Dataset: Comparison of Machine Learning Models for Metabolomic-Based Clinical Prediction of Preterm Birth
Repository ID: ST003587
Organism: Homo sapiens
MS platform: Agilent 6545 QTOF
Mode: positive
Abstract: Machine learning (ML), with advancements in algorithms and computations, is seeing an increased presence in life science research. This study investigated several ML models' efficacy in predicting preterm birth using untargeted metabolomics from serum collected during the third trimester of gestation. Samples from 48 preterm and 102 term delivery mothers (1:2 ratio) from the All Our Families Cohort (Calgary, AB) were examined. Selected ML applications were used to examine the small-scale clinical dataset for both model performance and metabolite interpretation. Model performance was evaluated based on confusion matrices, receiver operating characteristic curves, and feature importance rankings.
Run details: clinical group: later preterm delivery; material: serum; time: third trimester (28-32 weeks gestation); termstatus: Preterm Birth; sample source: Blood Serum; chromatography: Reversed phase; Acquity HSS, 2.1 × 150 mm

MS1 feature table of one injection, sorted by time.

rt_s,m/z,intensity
45,126.999,1.3e3
45,68.982,8.8e2
45,192.976,6.9e2
46,91.014,2.7e3
46,151.949,2.7e3
46,73.532,1.8e3
46,153.948,1.5e3
46,190.979,1.1e3
46,168.025,1.1e3
46,105.962,1.0e3
46,66.018,8.0e2
46,163.144,7.6e2
46,93.504,7.3e2
46,73.989,6.1e2
46,94.502,5.5e2
46,133.133,2.3e3
46,157.083,1.4e3
46,102.091,8.3e2
46,72.990,8.3e2
46,152.949,5.7e2
46,147.149,3.8e3
46,309.164,1.4e3
46,133.097,1.3e3
46,116.070,1.2e3
46,146.081,1.0e3
46,224.126,5.7e2
46,116.106,5.5e2
47,161.165,2.9e3
47,220.934,8.4e2
47,310.186,8.1e2
47,169.095,2.2e3
47,156.077,1.9e3
47,272.943,1.0e3
47,204.957,9.0e2
47,243.941,8.0e2
47,155.115,6.2e2
47,288.921,1.1e3
48,608.873,7.4e2
48,189.160,3.2e3
48,259.063,1.1e3
48,161.128,8.4e2
48,395.036,5.5e2
49,327.050,2.7e3
49,531.012,6.3e2
49,176.122,8.4e2
49,287.069,7.6e2
49,582.860,6.1e2
49,463.024,5.5e2
49,668.867,1.7e3
49,378.898,1.7e3
49,736.855,1.5e3
49,600.879,1.0e3
49,872.829,8.7e2
49,940.816,7.4e2
49,676.858,6.7e2
49,177.060,6.2e2
49,812.831,5.6e2
50,974.811,3.2e3
50,446.886,1.6e3
50,310.911,1.0e3
50,804.842,1.0e3
50,106.950,8.4e2
50,744.845,8.0e2
50,174.937,7.5e2
50,718.834,5.8e2
50,786.822,5.5e2
50,448.178,2.8e3
50,454.202,1.5e3
50,364.052,1.1e3
50,514.873,9.5e2
50,650.847,6.3e2
50,484.052,4.1e3
50,552.040,1.2e3
50,302.073,7.3e2
50,198.974,6.8e2
50,620.027,6.4e2
50,673.168,6.3e2
51,488.870,3.4e3
51,556.858,3.0e3
51,624.845,2.8e3
51,692.832,2.5e3
51,422.881,1.3e3
51,828.807,1.2e3
51,626.843,8.8e2
51,490.868,8.0e2
51,558.857,7.9e2
51,614.816,1.2e3
51,546.828,1.1e3
51,354.893,1.1e3
51,553.167,1.0e3
51,682.803,9.9e2
51,410.855,1.9e3
51,232.896,1.6e3
51,284.909,1.5e3
51,478.841,1.2e3
51,191.040,1.1e3
51,480.839,8.7e2
51,344.864,7.4e2
51,536.800,7.1e2
51,548.825,6.7e2
51,234.893,6.7e2
51,538.796,5.5e2
52,342.867,1.3e3
52,412.851,1.1e3
52,468.813,6.8e2
52,470.810,5.8e2
52,274.880,9.7e2
52,400.825,9.7e2
52,402.823,9.1e2
52,406.036,7.7e2
52,134.018,6.5e2
52,276.877,6.1e2
53,206.893,2.8e3
53,317.157,1.8e3
53,208.891,1.7e3
53,225.034,8.3e2
53,266.849,7.9e2
53,200.068,7.7e2
53,392.794,7.3e2
53,264.852,7.9e2
53,324.807,5.6e2
53,164.029,8.1e2
53,177.160,6.6e2
54,383.114,4.2e3
54,219.026,1.8e3
54,193.155,1.7e3
54,378.924,9.9e2
55,129.102,3.5e3
55,90.091,2.5e3
55,161.083,1.4e3
55,137.071,9.8e2
55,374.733,9.7e2
55,430.694,9.5e2
55,249.155,9.4e2
55,432.692,8.6e2
55,316.775,7.9e2
55,312.781,7.7e2
55,106.086,7.6e2
55,60.080,7.1e2
55,147.149,7.1e2
55,163.081,6.3e2
55,370.739,6.1e2
55,189.133,5.9e2
55,80.947,4.0e3
55,196.864,1.8e3
55,161.165,1.5e3
55,372.737,1.2e3
55,314.778,1.1e3
55,96.922,1.1e3
55,60.055,1.1e3
55,156.042,1.0e3
55,376.927,9.8e2
55,494.841,9.6e2
55,152.022,8.7e2
55,320.965,8.6e2
55,263.007,6.0e2
55,184.094,4.0e3
55,256.820,3.4e3
55,254.823,2.5e3
55,258.817,1.4e3
56,138.053,2.5e3
56,154.058,2.2e3
56,198.862,1.9e3
56,82.945,1.1e3
56,137.048,9.3e2
56,160.034,7.1e2
56,316.110,6.7e2
56,318.968,1.5e3
56,170.078,9.5e2
56,177.134,9.5e2
56,138.906,6.0e2
56,178.107,4.1e3
56,261.010,1.6e3
56,169.058,1.1e3
56,237.051,8.5e2
57,396.007,9.8e2
57,214.141,6.3e2
57,153.102,8.6e2
57,204.140,5.5e2
58,130.159,6.4e2
58,86.096,6.2e2
58,166.085,2.9e3
58,154.084,2.8e3
58,302.122,1.7e3
58,184.107,1.5e3
58,291.067,1.3e3
58,251.195,1.1e3
58,162.050,9.7e2
58,191.138,9.3e2
58,142.047,9.2e2
58,175.144,8.6e2
58,200.124,5.9e2
58,215.175,5.9e2
58,99.091,5.9e2
58,138.091,5.5e2
58,208.069,3.3e3
58,276.215,2.4e3
58,204.123,2.4e3
58,203.142,2.2e3
58,241.154,2.2e3
58,116.106,1.8e3
58,123.091,1.7e3
58,230.157,1.7e3
58,143.117,1.6e3
58,178.086,1.5e3
58,217.154,1.0e3
58,174.151,1.0e3
58,208.094,1.0e3
58,176.101,9.7e2
58,208.153,9.3e2
58,270.957,8.4e2
58,299.145,7.7e2
58,172.133,7.5e2
58,156.100,6.8e2
58,262.065,6.6e2
58,157.097,6.6e2
59,180.101,2.9e3
59,158.153,2.4e3
59,262.127,2.3e3
59,176.127,1.9e3
59,102.091,1.3e3
59,215.139,1.2e3
59,282.118,8.9e2
59,311.195,8.6e2
59,389.178,7.2e2
59,231.145,6.1e2
59,537.192,5.9e2
59,219.083,1.0e3
59,230.063,8.0e2
59,147.076,2.7e3
59,291.104,2.2e3
59,120.065,1.8e3
59,146.091,1.1e3
59,90.054,9.9e2
59,129.065,7.0e2
59,245.073,6.2e2
59,226.117,5.8e2
60,172.040,1.1e3
60,184.073,7.8e2
60,228.126,7.0e2
60,320.157,5.8e2
60,152.069,1.0e3
60,242.100,1.0e3
60,261.016,9.1e2
60,299.195,9.1e2
60,148.060,6.4e2
60,308.132,5.5e2
60,136.075,9.4e2
60,249.106,8.2e2
60,165.055,7.9e2
60,281.142,7.2e2
60,98.096,6.9e2
60,214.128,6.7e2
60,244.126,5.7e2
61,133.031,1.2e3
61,224.089,9.2e2
61,102.055,5.9e2
61,182.081,4.1e3
61,186.112,3.8e3
61,128.070,1.8e3
61,174.113,1.5e3
61,110.071,9.4e2
61,187.109,6.4e2
61,192.123,6.3e2
62,240.083,3.0e3
62,213.123,1.8e3
62,134.081,8.5e2
62,159.027,7.5e2
62,158.091,6.1e2
62,232.117,1.7e3
62,173.042,1.2e3
62,202.082,8.4e2
62,162.076,6.6e2
62,244.079,6.1e2
62,234.066,6.1e2
62,238.079,5.7e2
62,202.107,3.4e3
62,192.086,3.3e3
62,127.047,2.8e3
62,172.097,2.5e3
62,156.063,2.4e3
62,217.118,1.8e3
62,70.065,1.5e3
62,223.082,1.5e3
62,126.055,1.5e3
62,198.074,1.4e3
62,231.083,1.3e3
62,214.107,7.7e2
63,216.097,4.2e3
63,160.097,1.8e3
63,104.070,9.8e2
63,206.102,9.4e2
63,134.027,9.2e2
63,205.048,7.4e2
63,228.084,5.8e2
63,288.143,5.8e2
63,188.128,2.9e3
63,190.107,2.3e3
63,162.021,1.2e3
63,142.086,7.0e2
63,261.093,6.6e2
63,146.081,6.4e2
63,247.078,6.2e2
63,226.068,5.6e2
63,217.068,2.2e3
63,324.128,1.8e3
63,216.122,5.6e2
64,222.096,9.0e2
64,203.109,5.7e2
64,158.081,5.7e2
64,187.058,2.7e3
64,170.041,7.2e2
65,140.031,6.3e2
65,184.058,9.7e2
65,205.067,1.4e3
65,152.031,7.3e2
67,261.022,2.0e3
67,129.052,1.8e3
67,224.937,8.5e2
68,100.075,1.4e3
68,223.048,1.3e3
68,226.933,6.8e2
68,94.017,5.8e2
68,98.984,2.4e3
68,209.059,1.5e3
69,154.047,2.5e3
69,238.013,1.6e3
69,166.978,7.0e2
69,202.060,6.9e2
69,158.043,5.7e2
69,103.022,2.6e3
69,182.950,1.1e3
69,172.956,9.6e2
69,81.009,1.3e3
69,133.926,6.4e2
70,112.530,2.8e3
70,131.929,1.9e3
70,156.036,2.3e3
70,104.039,8.0e2
70,286.044,7.5e2
70,194.556,7.4e2
70,313.079,7.1e2
71,139.979,7.3e2
71,188.000,1.7e3
71,94.504,1.3e3
71,112.990,1.2e3
72,137.019,1.1e3
72,215.069,1.1e3
72,157.083,1.1e3
72,114.024,8.6e2
72,88.932,9.9e2
72,85.498,7.4e2
72,132.003,1.9e3
72,132.987,9.6e2
72,270.107,7.0e2
72,161.030,6.7e2
73,89.507,3.5e3
73,68.993,2.8e3
73,269.053,2.6e3
73,192.978,2.5e3
73,66.004,2.3e3
73,86.517,1.9e3
73,193.997,1.5e3
73,97.969,1.1e3
73,147.030,8.7e2
73,158.962,1.7e3
73,136.048,1.1e3
73,191.971,8.6e2
73,90.507,6.7e2
73,158.003,5.8e2
74,156.063,1.8e3
74,154.084,1.5e3
74,162.050,8.1e2
74,219.083,2.2e3
74,140.031,7.0e2
74,205.067,2.0e3
74,299.028,1.5e3
74,230.064,1.4e3
74,240.083,1.4e3
74,208.068,1.1e3
74,149.010,8.6e2
74,226.045,7.6e2
74,303.029,6.5e2
74,194.618,6.0e2
74,178.086,5.8e2
75,186.112,4.0e3
75,148.096,2.6e3
75,172.096,2.5e3
75,204.064,2.5e3
75,173.042,2.0e3
75,100.075,2.0e3
75,152.031,1.3e3
75,269.086,1.2e3
75,287.649,1.2e3
75,219.100,1.1e3
75,230.111,1.1e3
75,198.112,1.1e3
75,126.066,1.1e3
75,187.108,9.5e2
75,219.017,9.4e2
